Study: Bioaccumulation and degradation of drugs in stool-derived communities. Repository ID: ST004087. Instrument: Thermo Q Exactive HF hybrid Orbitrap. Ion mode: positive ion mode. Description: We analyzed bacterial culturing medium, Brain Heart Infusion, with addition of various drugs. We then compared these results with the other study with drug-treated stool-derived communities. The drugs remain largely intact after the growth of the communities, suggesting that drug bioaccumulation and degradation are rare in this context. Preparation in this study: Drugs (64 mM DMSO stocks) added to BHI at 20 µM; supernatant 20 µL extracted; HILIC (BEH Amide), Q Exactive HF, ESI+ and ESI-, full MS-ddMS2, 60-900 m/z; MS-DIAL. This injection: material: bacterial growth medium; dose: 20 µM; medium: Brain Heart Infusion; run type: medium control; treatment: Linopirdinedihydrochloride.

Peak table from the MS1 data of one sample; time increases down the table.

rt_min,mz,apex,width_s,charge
0.72,199.975,1.3e6,3,-
0.72,164.136,8.0e5,64,-
0.72,233.095,7.6e5,6,-
0.72,278.014,7.5e5,2,-
0.72,368.902,6.7e5,2,-
0.72,143.082,6.2e5,4,-
0.72,222.972,5.9e5,3,-
0.72,260.976,4.6e5,5,-
0.72,547.279,4.5e5,3,-
0.72,195.123,4.3e5,12,-
0.73,122.097,3.3e6,4,-
0.73,201.123,1.8e6,5,-
0.73,263.999,1.5e6,3,-
0.73,198.113,1.1e6,10,-
0.73,237.123,8.5e5,4,-
0.73,296.033,7.0e5,2,-
0.73,202.123,5.4e5,61,-
0.73,529.265,4.6e5,4,-
0.73,279.159,3.9e5,3,-
0.73,136.022,3.3e5,49,-
0.74,213.102,1.3e6,4,-
0.74,132.066,9.9e5,2,-
0.74,239.139,7.6e5,8,-
0.74,331.915,7.3e5,3,-
0.74,283.165,6.4e5,6,-
0.74,296.069,5.9e5,3,-
0.74,331.138,4.1e5,3,-
0.74,309.156,1.2e6,4,-
0.74,342.075,8.1e5,4,-
0.74,218.976,5.9e5,7,-
0.74,163.087,5.1e5,7,-
0.74,125.079,4.2e5,2,-
0.74,207.113,4.1e5,3,-
0.75,156.065,3.9e6,2,-
0.75,174.076,2.2e6,3,-
0.75,159.113,1.7e6,6,-
0.75,511.255,1.3e6,5,-
0.75,296.135,1.0e6,6,-
0.75,393.179,9.4e5,8,-
0.75,301.048,9.4e5,4,-
0.75,196.058,8.0e5,2,-
0.75,212.092,7.3e5,8,-
0.75,266.150,4.6e5,9,-
0.75,194.081,4.3e5,3,-
0.75,309.145,4.1e5,5,-
0.75,260.999,3.6e5,4,-
0.75,267.043,3.5e5,3,-
0.76,227.154,3.9e6,6,1
0.76,291.155,1.4e6,6,-
0.76,111.020,7.8e5,16,-
0.76,223.988,7.6e5,13,-
0.76,224.139,6.4e5,6,-
0.76,81.019,5.7e5,4,-
0.76,439.132,5.4e5,2,-
0.76,299.160,4.2e5,2,-
0.76,284.160,3.2e5,6,-
0.76,288.134,7.7e5,5,-
0.76,169.977,4.2e5,9,-
0.77,98.512,3.2e6,15,-
0.77,291.134,6.6e5,9,-
0.77,111.056,4.1e5,7,-
0.78,80.022,3.4e6,3,-
0.78,158.081,2.3e6,5,-
0.78,186.981,1.4e6,17,-
0.78,247.108,8.7e5,5,-
0.78,224.012,7.8e5,16,-
0.78,70.066,6.7e5,10,-
0.78,345.079,5.2e5,2,-
0.78,226.012,3.5e5,21,-
0.78,376.059,3.4e5,6,-
0.78,109.023,3.4e5,12,-
0.78,352.163,3.3e5,3,-
0.78,79.035,4.0e6,6,-
0.78,184.986,3.2e6,19,-
0.78,235.108,8.1e5,8,-
0.78,358.057,6.6e5,5,-
0.78,280.181,5.5e5,3,-
0.78,269.113,5.4e5,4,-
0.78,227.995,3.7e5,2,-
0.79,60.045,3.2e6,6,-
0.79,176.092,2.5e6,2,1
0.79,328.915,1.6e6,8,-
0.79,139.988,1.4e6,16,-
0.79,317.030,1.2e6,5,-
0.79,261.145,1.2e6,7,-
0.79,215.139,1.2e6,4,-
0.79,180.102,1.2e6,4,-
0.79,287.889,8.7e5,9,-
0.79,89.507,6.3e5,10,-
0.79,284.197,6.1e5,7,-
0.79,425.972,6.0e5,7,-
0.79,130.159,5.8e5,11,-
0.79,335.032,5.6e5,5,-
0.79,455.286,4.6e5,6,-
0.79,270.181,4.3e5,12,-
0.79,198.074,4.2e5,2,-
0.79,287.160,3.9e5,8,-
0.79,359.265,3.9e5,4,-
0.79,473.116,3.6e5,5,-
0.79,339.155,3.4e5,4,-
